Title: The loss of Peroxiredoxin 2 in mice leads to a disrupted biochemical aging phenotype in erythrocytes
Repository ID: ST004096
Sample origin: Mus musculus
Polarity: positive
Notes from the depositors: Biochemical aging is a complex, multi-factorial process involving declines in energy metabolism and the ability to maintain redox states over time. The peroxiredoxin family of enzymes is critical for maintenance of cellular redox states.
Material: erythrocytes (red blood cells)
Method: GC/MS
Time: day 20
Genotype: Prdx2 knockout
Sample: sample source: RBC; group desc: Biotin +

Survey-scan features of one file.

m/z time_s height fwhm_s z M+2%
70.1 340 7.9e4 3 - -
96.1 341 9.8e4 1 - -
190.8 341 7.6e4 1 - -
56.1 341 1.8e5 2 - -
239.3 341 8.6e4 1 - -
206.5 341 1.3e5 1 - -
131.2 341 7.1e4 2 - -
392.2 342 1.9e5 1 1 15
209.2 342 9.1e4 3 - -
281.2 342 1.9e5 2 - -
99.5 342 1.3e5 1 - -
133.0 342 8.5e4 2 - -
146.3 343 1.1e5 2 - -
187.9 343 1.1e5 2 - -
86.1 343 7.2e4 1 - -
208.3 344 9.8e4 2 - -
144.2 344 7.8e4 2 - -
188.2 345 1.0e5 2 - -
221.1 345 8.2e4 3 - -
174.2 345 1.4e5 1 - -
202.2 345 1.2e5 1 1 -
70.1 345 8.0e4 1 - -
130.9 345 6.9e4 2 - -
146.2 346 2.0e5 2 - -
198.2 346 1.1e5 2 - -
59.2 346 7.0e4 2 - -
146.0 347 9.4e4 2 - -
283.2 347 6.4e4 2 - -
209.1 347 1.0e5 1 - -
255.3 348 1.9e5 1 1 18
281.2 348 1.8e5 1 - -
227.0 348 1.5e5 1 - -
210.1 348 1.4e5 2 - -
133.2 348 1.3e5 2 1 -
282.1 348 8.3e4 1 - -
131.3 348 7.0e4 2 - -
211.9 348 2.0e5 2 - -
132.8 348 1.3e5 2 1 26
227.1 348 1.2e5 1 - -
103.2 348 8.2e4 1 - -
119.5 348 7.7e4 2 - -
180.9 348 7.3e4 1 - -
170.1 348 6.6e4 5 - -
270.2 348 7.4e4 2 1 -
280.7 348 6.6e4 3 - -
208.1 348 1.7e5 7 - -
56.1 349 7.6e4 2 - -
120.0 349 6.8e4 5 - -
253.2 349 2.2e5 1 1 -
172.9 349 1.2e5 1 - -
59.1 349 7.7e4 3 - -
144.1 349 6.5e4 1 - -
86.1 350 8.3e4 1 - -
146.7 350 1.9e5 2 - -
190.8 351 1.1e5 2 - -
281.1 351 1.4e5 2 1 -
191.2 351 1.2e5 2 - -
72.0 351 1.4e5 3 - -
193.2 351 6.8e4 3 - -
283.1 351 6.4e4 1 - -
72.5 351 2.1e5 3 - -
145.5 352 6.9e4 2 - -
221.0 352 7.3e4 2 - -
56.2 353 7.1e4 1 - -
206.3 353 1.3e5 3 - -
188.2 354 7.3e4 4 - -
146.3 356 1.1e5 2 - -
100.2 356 6.5e4 2 - -
281.2 357 1.1e5 2 - -
72.3 357 2.1e5 2 - -
205.5 357 7.2e4 2 - -
98.2 358 1.7e5 1 - -
210.1 358 8.0e4 2 - -
210.5 358 7.4e4 3 - -
131.3 359 8.1e4 4 - -
170.0 359 6.5e4 2 - -
74.1 359 2.5e5 2 - -
99.1 359 1.6e5 1 - -
131.0 359 1.3e5 3 - -
59.1 359 1.0e5 2 - -
129.9 359 9.5e4 3 - -
145.5 359 9.2e4 2 - -
100.1 359 8.5e4 3 - -
79.1 359 7.8e4 2 - -
116.1 359 6.5e4 2 - -
66.1 359 2.3e5 1 - -
71.1 359 1.1e5 1 - -
130.2 359 9.2e4 2 - -
87.2 359 8.9e4 1 - -
70.1 359 6.7e4 2 - -
188.2 360 2.3e5 2 - -
132.1 360 6.9e4 2 - -
114.2 360 9.5e4 1 - -
112.0 360 8.8e4 1 - -
56.0 360 9.9e4 3 - -
198.2 360 7.6e4 2 - -
58.1 361 1.1e5 3 - -
191.1 362 1.9e5 2 - -
192.2 362 2.4e5 2 - -
163.2 362 8.4e4 1 - -
